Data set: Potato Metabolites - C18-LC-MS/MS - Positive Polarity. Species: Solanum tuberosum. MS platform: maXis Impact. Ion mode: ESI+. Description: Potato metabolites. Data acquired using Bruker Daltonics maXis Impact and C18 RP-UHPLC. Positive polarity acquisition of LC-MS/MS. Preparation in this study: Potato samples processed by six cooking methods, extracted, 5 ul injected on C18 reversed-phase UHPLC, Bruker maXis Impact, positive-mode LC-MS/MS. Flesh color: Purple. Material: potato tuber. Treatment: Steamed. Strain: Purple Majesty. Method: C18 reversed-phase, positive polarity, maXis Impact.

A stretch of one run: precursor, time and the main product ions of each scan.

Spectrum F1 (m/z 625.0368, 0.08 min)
622.0286 100
623.0307 40
540.0048 15
558.0162 7
477.9897 7
393.9683 5
475.9925 4
541.0062 4
455.9868 3
413.9758 3
289.9414 2
331.9538 2
415.9709 2

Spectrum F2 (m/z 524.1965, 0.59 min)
182.0806 100
165.0543 96
136.0753 66
123.0435 23
147.0429 20
183.0843 14
166.0580 12
137.0785 6
119.0493 6
124.0486 5
148.0465 3
182.1497 2
119.0742 2
149.0182 2
167.0576 2
136.1101 2

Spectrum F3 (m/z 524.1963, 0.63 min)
165.0540 100
182.0809 77
136.0751 72
119.0467 18
123.0421 15
166.0564 15
183.0833 13
137.0791 12
147.0427 10
330.0547 7
230.0626 5
148.0582 4
345.1263 4
109.0304 4
92.0623 4
240.1407 4
119.0677 4
130.0489 4

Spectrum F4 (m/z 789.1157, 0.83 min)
622.0219 100
151.0733 78
168.1002 37
623.0256 17
152.0759 6
347.0762 3
624.0245 2
557.9923 2
393.9708 2
540.0015 2
150.0804 2
164.0677 2
165.0898 2
622.1930 2
163.0335 2

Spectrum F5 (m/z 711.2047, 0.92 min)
166.0858 100
120.0801 27
167.0881 18
385.0848 14
622.0303 10
152.0515 10
104.0618 8
149.0614 7
121.0823 7
154.0579 6
107.0484 6
589.1359 6
222.0413 6
264.0574 6
188.0167 5
309.0315 5
112.0514 5
478.0954 5

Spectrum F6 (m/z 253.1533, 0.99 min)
123.0433 100
236.1258 25
165.0538 17
124.0463 9
137.0583 7
237.1293 6
253.1530 3
119.0460 3

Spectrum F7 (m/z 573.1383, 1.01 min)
136.0595 100
462.0951 34
97.0284 27
250.0903 18
112.0474 15
137.0611 13
226.0784 11
227.0872 9
268.1020 8
179.0508 7
309.0295 6
213.0117 6
163.0381 6
135.0546 6
208.0709 6
317.1693 5
236.1271 5
175.0558 5

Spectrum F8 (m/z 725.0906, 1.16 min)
622.0261 100
104.0696 69
623.0338 21
540.0048 7
87.0425 6
477.9963 5
87.0574 5
86.0529 5
87.0704 5
136.0701 4
172.0037 4
303.0681 4
427.0939 4
292.1198 4
397.0610 4
456.9541 4
283.0329 4
368.0389 4

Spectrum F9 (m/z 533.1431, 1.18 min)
163.0386 100
179.0466 55
162.0218 48
530.2998 18
116.0165 17
268.0815 14
164.0419 13
144.0101 13
531.3082 8
164.0185 7
214.1283 7
165.0459 7
135.0481 7
154.0998 6
139.0346 6
181.0474 5
197.1039 5
143.1173 5

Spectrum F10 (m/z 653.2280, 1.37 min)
353.1459 100
491.1765 52
354.1504 19
238.0823 14
492.1767 11
622.0278 11
653.2291 11
290.1130 8
168.0638 5
308.1255 5
352.1410 5
291.1114 4
355.1503 3
139.0404 3
623.0324 3
335.1420 3
167.0323 3
179.0488 3

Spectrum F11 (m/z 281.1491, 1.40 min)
193.0113 100
165.0184 42
136.0728 41
165.0531 35
149.0243 31
147.0413 23
264.0855 20
121.0285 19
119.0506 18
120.0536 17
194.0215 15
201.0407 14
164.0427 13
109.0309 13
137.0820 13
129.1003 13
170.9855 13
218.0843 13

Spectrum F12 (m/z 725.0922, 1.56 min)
622.0285 100
104.0709 67
623.0350 28
87.0456 13
540.0153 12
152.0558 10
384.0744 8
644.0003 7
86.0573 7
342.0718 6
300.1330 6
402.0290 6
445.0677 6
87.0630 6
282.1071 6
351.9643 6
475.9989 5
380.0480 5

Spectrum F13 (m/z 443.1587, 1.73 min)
281.1051 100
122.0707 75
123.0784 63
443.1592 52
282.1067 33
124.0807 17
283.1040 15
160.0401 10
172.0413 9
144.0488 8
165.0746 7
112.1143 7
167.0307 7
188.0250 7
129.1037 6
384.7216 6
326.1074 6
82.0509 6

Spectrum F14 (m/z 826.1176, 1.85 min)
622.0282 100
188.0701 42
205.0970 20
623.0309 14
189.0746 6
146.0590 3
206.0995 3
540.0025 3
624.0322 2

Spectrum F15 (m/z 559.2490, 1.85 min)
188.0703 100
205.0963 27
189.0729 18
146.0591 17
206.0975 8
159.0903 5
144.0771 5
110.0765 4
118.0638 4
132.0771 4
170.0574 4
144.0536 3
188.1177 3
145.0553 2

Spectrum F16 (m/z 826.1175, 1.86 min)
622.0288 100
188.0704 47
205.0965 19
623.0306 12
189.0731 6
624.0323 3
540.0056 2
146.0595 2

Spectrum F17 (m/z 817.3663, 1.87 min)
205.0969 100
188.0701 53
206.0987 19
189.0744 9
409.1875 2

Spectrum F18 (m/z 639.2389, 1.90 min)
188.0699 100
205.0958 22
189.0733 16
146.0595 14
463.1122 8
206.0984 8
464.1127 4
188.1225 4
118.0630 3
159.0912 3
463.0307 3
144.0789 3
131.0813 2
400.0882 2
190.0746 2

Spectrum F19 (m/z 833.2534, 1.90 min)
188.0701 100
205.0963 90
206.0995 20
189.0743 13
447.1300 9
159.0905 9
146.0611 8
144.0789 6
188.1116 4
115.0557 4
190.0793 4
243.0493 4
188.0360 4
132.0804 4
118.0633 3
227.0718 3
423.6660 3
448.7924 3

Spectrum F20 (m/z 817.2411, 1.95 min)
462.1017 100
205.0964 83
188.0699 62
136.0615 41
463.1043 20
206.0990 17
97.0297 13
250.0939 12
268.1035 11
181.0473 11
146.0585 10
309.0311 9
409.1859 7
189.0725 6
464.1118 6
613.1530 5
137.0641 4
269.1140 4

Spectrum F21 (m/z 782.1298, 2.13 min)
144.0805 100
622.0281 21
161.1071 15
145.0831 13
251.1394 7
162.1082 7
540.0018 5
623.0305 5
143.0745 4
227.0412 3
55.9868 3
179.0522 3
345.0686 2
234.1134 2
357.0305 2
414.1962 2
296.0894 2

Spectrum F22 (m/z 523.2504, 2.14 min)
273.1214 100
274.1260 19
251.1412 17
202.0149 14
86.1010 14
240.1413 11
141.0673 10
130.0635 9
164.0455 9
95.0143 9
404.0015 9
183.0474 8
136.0666 8
273.1930 7
174.8949 7
377.1161 7
303.0721 6
234.1121 6

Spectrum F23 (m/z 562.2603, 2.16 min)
180.0878 100
251.1378 21
163.0393 12
234.1124 10
312.1319 8
181.0915 7
252.1407 3

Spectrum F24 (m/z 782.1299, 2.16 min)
144.0809 100
161.1126 32
622.0308 23
162.1131 17
145.0832 14
144.1254 10
143.0796 10
251.1380 10
690.1028 10
503.1745 9
513.5645 9
445.1018 8
619.1606 8
722.9369 8
143.0247 8
175.7953 8
239.0604 8
515.1879 8

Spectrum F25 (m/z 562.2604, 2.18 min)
180.0879 100
251.1383 45
163.0399 14
181.0907 14
312.1291 12
252.1371 7
234.1095 6
144.1016 4
164.0512 4
313.1343 3
131.1543 3
165.0538 3
313.0542 3
228.0130 3
351.0558 2
280.0308 2
252.1816 2
306.0945 2

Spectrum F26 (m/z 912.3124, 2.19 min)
308.0896 100
179.0473 51
662.1874 48
251.1398 24
663.1907 24
163.0355 18
233.0564 14
309.0930 10
664.1799 9
162.0198 8
664.2932 8
310.0923 7
201.0467 6
246.0401 6
533.1616 6
361.0203 6
283.2141 5
834.0607 5

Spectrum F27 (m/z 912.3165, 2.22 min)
308.0895 100
662.1846 40
179.0484 33
251.1367 32
162.0219 26
163.0387 25
663.1878 22
233.0605 21
309.0900 20
180.0578 16
587.1555 15
664.1831 12
476.9633 10
164.0175 10
312.8172 10
533.1511 9
234.0656 9
390.0681 9

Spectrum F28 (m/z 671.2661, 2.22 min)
251.1391 100
163.0390 42
164.0447 21
234.1129 21
89.1066 19
252.1416 14
225.0742 13
588.3256 13
107.0507 10
167.0336 10
141.0248 10
529.6672 9
252.2006 9
348.0706 9
274.1395 9
538.2175 9
329.0661 8
327.0638 8

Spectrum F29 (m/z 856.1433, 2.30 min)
112.0504 100
227.0667 26
856.1428 21
251.1393 17
532.1047 17
97.0258 15
211.0634 13
113.0518 12
95.0239 11
545.8646 11
550.1055 10
273.1161 10
744.1127 10
193.0560 9
465.9946 9
509.3690 9
550.1414 9
162.0777 9

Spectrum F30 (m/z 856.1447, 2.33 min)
112.0497 100
97.0276 21
856.1440 17
532.0958 16
309.0401 15
208.0775 14
227.0653 14
115.0430 13
440.0750 13
95.0279 12
306.0592 12
568.0403 11
97.0485 10
226.0865 10
413.9615 10
193.0506 9
485.9374 9
543.4565 9
